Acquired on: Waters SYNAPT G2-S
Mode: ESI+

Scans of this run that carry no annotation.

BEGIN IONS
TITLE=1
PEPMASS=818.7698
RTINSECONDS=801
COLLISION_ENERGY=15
106.951 25
122.925 100
124.921 15
174.940 23
190.918 10
197.918 11
242.923 24
242.928 42
258.899 52
264.845 11
310.910 11
342.868 29
378.906 26
410.851 26
END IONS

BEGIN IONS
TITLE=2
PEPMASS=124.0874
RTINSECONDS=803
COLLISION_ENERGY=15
101.931 63
102.962 56
104.127 35
105.858 59
105.874 38
106.067 52
110.963 35
112.099 66
113.858 47
116.034 75
116.892 35
118.139 45
118.914 40
124.090 100
END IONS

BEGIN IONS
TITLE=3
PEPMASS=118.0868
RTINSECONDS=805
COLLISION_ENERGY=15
103.058 100
END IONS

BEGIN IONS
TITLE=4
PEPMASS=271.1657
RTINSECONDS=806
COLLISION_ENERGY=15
111.903 77
112.921 47
114.899 48
114.904 82
132.068 57
140.920 32
142.874 42
155.861 53
158.893 100
177.900 51
191.793 64
197.894 54
223.872 32
254.145 41
END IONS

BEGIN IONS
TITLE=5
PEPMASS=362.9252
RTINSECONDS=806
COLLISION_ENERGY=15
124.903 61
173.095 66
183.804 66
197.034 68
204.982 61
214.805 75
223.948 77
236.864 100
238.853 82
238.861 63
247.085 66
266.806 64
302.768 64
313.896 70
END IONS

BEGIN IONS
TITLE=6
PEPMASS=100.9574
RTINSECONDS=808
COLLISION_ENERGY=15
101.208 100
END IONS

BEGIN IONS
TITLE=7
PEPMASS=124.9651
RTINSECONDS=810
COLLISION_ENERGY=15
124.086 100
END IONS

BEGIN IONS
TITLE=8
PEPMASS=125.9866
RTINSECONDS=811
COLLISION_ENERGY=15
107.083 73
111.901 100
116.143 68
116.962 38
END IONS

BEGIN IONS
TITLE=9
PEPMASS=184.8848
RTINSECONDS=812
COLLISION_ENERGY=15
101.977 45
102.953 29
115.052 27
122.024 53
128.918 50
131.933 30
143.922 23
145.982 100
161.006 47
END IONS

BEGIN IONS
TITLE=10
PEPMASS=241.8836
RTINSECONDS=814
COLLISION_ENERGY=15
127.957 45
140.915 36
144.865 45
145.966 89
155.964 51
156.021 83
161.916 47
162.983 100
172.942 32
184.864 34
190.936 36
195.789 43
203.919 34
208.865 43
END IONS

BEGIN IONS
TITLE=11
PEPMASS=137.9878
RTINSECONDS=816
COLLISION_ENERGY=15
100.954 91
104.847 97
111.969 50
114.991 72
122.139 100
END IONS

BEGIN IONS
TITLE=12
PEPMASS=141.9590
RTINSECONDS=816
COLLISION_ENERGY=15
100.956 100
101.512 58
114.100 58
END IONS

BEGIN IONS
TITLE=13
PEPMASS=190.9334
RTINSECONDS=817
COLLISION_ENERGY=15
107.050 64
107.961 36
122.967 100
128.957 46
131.963 36
132.063 34
135.044 32
135.048 41
137.972 32
150.935 32
END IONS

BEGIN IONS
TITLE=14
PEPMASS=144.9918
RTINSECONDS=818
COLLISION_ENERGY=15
109.112 65
110.074 8
116.342 100
END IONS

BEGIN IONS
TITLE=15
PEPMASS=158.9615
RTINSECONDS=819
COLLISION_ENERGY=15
116.979 83
117.078 33
117.843 48
123.927 100
128.093 31
144.827 35
154.017 54
155.819 35
END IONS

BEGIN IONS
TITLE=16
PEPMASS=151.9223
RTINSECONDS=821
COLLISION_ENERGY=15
108.048 100
111.969 100
113.960 41
113.966 55
134.073 56
END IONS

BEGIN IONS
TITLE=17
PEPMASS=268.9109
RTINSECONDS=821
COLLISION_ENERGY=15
132.904 38
140.874 40
149.908 41
150.914 100
157.888 32
160.889 29
165.951 30
167.804 79
171.876 33
187.862 25
192.872 32
201.997 22
225.145 30
228.049 28
END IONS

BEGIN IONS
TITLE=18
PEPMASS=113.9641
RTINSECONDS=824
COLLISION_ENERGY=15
101.126 45
103.104 50
108.798 100
END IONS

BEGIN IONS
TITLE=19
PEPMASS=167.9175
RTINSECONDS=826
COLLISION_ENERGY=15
106.006 69
108.960 76
111.463 100
END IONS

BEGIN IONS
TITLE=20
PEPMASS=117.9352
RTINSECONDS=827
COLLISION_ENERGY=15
101.448 80
102.947 60
105.325 56
111.173 84
114.566 100
115.511 56
END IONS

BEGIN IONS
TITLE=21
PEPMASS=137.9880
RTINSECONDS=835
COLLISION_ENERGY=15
102.426 49
103.740 90
108.212 81
120.475 100
123.287 41
124.093 61
125.028 51
129.253 75
133.508 66
134.637 56
END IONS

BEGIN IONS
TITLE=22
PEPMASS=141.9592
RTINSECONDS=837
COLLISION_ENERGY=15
112.955 100
END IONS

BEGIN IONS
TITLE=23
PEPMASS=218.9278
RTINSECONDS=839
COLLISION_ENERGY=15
113.955 24
118.921 41
120.956 22
128.061 63
132.903 21
136.139 21
143.072 100
158.914 27
161.028 26
163.970 23
178.910 87
183.032 38
189.075 28
191.001 24
END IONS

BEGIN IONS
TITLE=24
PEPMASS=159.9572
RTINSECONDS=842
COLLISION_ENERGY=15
117.069 100
118.921 100
END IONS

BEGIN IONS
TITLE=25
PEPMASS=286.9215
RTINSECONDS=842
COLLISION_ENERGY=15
103.054 21
112.985 23
129.903 48
134.892 13
140.872 22
192.867 22
202.870 13
208.847 22
209.872 100
210.872 20
227.887 32
229.872 40
245.897 21
270.072 12
END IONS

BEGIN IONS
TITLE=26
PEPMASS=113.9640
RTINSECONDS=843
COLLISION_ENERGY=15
113.040 100
END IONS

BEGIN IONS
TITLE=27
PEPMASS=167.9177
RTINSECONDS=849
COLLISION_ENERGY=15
110.962 29
112.952 100
END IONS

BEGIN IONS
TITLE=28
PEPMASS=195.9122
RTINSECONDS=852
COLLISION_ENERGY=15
108.055 45
113.963 56
118.920 57
119.971 57
120.952 45
127.056 55
136.922 45
141.130 88
153.066 48
154.906 100
154.938 48
166.070 45
166.130 62
171.115 98
END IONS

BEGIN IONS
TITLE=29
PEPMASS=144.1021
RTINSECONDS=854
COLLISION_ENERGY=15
100.958 39
144.100 100
END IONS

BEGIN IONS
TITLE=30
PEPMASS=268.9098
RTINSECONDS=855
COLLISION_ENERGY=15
109.967 49
132.905 93
139.079 53
145.866 53
150.911 87
153.126 62
192.883 51
210.886 54
212.874 68
214.802 62
217.880 100
224.230 51
255.095 77
261.796 68
END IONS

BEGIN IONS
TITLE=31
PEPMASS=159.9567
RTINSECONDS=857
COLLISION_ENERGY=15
100.934 83
117.975 94
144.077 100
END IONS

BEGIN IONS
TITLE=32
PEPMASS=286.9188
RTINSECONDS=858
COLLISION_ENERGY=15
149.908 30
167.925 29
183.013 80
184.839 33
192.871 40
196.111 27
198.921 41
200.064 31
209.872 100
211.866 44
217.233 28
226.896 27
227.882 69
229.873 59
END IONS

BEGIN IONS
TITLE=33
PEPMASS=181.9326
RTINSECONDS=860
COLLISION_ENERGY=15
100.957 36
113.965 100
END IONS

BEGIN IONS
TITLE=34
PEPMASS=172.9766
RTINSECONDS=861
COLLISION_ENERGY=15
112.958 100
END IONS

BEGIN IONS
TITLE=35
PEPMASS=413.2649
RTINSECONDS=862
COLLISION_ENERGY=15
211.849 28
246.837 24
248.831 100
249.834 51
279.866 23
282.762 23
283.840 25
301.334 25
311.836 83
318.679 40
336.780 23
342.822 27
352.837 29
413.268 31
END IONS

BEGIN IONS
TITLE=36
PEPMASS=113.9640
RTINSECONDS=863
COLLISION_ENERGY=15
105.324 32
110.353 49
111.209 100
111.827 29
END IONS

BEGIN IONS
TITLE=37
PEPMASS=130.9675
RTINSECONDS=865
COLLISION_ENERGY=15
123.841 100
END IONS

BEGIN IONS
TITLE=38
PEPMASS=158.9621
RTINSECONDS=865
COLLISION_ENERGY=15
116.925 25
134.232 100
END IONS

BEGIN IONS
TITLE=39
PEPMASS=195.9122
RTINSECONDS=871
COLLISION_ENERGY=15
103.052 66
118.920 65
128.026 54
136.051 100
138.130 77
138.953 40
173.202 43
183.120 94
183.942 57
186.166 40
192.858 43
END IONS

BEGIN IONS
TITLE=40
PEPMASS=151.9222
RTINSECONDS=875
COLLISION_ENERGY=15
102.065 45
130.531 100
138.069 32
149.328 27
150.293 27
END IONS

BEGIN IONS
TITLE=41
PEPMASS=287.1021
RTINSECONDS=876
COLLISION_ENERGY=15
134.901 13
149.910 12
151.906 21
192.870 23
209.872 100
209.880 24
210.877 39
212.870 14
227.878 13
227.884 14
232.923 16
244.932 14
250.896 23
268.196 15
END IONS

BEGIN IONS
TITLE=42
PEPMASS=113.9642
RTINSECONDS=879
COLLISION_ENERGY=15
106.655 100
END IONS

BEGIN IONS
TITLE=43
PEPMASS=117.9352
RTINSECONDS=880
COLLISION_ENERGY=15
113.977 100
END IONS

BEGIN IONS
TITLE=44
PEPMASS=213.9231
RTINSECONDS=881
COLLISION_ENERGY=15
109.970 67
138.921 100
151.865 42
156.083 85
178.899 91
193.192 70
END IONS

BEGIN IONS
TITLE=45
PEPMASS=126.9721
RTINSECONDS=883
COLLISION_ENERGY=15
100.514 84
100.673 100
101.658 76
108.717 84
113.617 49
118.438 46
125.376 46
END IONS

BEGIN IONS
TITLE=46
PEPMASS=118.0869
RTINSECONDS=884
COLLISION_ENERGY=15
118.089 100
END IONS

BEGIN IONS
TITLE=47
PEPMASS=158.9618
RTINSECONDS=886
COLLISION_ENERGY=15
113.963 31
116.115 27
117.071 31
121.888 23
127.971 24
137.153 42
139.171 100
140.184 35
144.916 20
150.988 24
151.032 24
END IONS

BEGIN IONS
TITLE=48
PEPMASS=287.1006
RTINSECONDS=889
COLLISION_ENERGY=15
128.870 30
148.925 23
149.903 19
168.087 20
192.913 20
208.878 18
209.872 100
209.877 55
210.930 48
211.986 19
212.867 64
227.886 24
228.842 27
250.896 26
END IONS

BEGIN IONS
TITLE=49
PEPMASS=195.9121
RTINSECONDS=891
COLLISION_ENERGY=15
100.933 54
102.034 77
109.992 59
120.952 62
127.056 49
127.154 59
133.075 100
136.928 56
139.860 54
142.058 67
144.176 100
161.905 48
179.138 38
192.840 54
END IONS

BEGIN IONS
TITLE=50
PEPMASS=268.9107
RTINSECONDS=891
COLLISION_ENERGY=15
132.903 56
132.926 32
150.915 33
151.904 33
152.170 33
160.886 37
166.937 58
170.076 42
172.904 43
192.869 49
207.879 63
210.879 67
210.888 100
228.891 63
END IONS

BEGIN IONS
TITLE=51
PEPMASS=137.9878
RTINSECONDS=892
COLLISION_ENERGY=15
113.344 100
END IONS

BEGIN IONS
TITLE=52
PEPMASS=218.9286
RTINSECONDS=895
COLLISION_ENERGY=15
118.920 56
119.050 41
131.916 71
132.905 100
133.158 44
133.912 68
136.932 55
141.012 44
152.974 56
156.047 47
171.110 71
178.045 50
202.052 44
203.143 44
END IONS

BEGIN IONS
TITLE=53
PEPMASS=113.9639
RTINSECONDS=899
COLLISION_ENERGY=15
108.485 100
END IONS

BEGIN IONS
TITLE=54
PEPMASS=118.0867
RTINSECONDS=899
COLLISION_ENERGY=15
118.086 100
END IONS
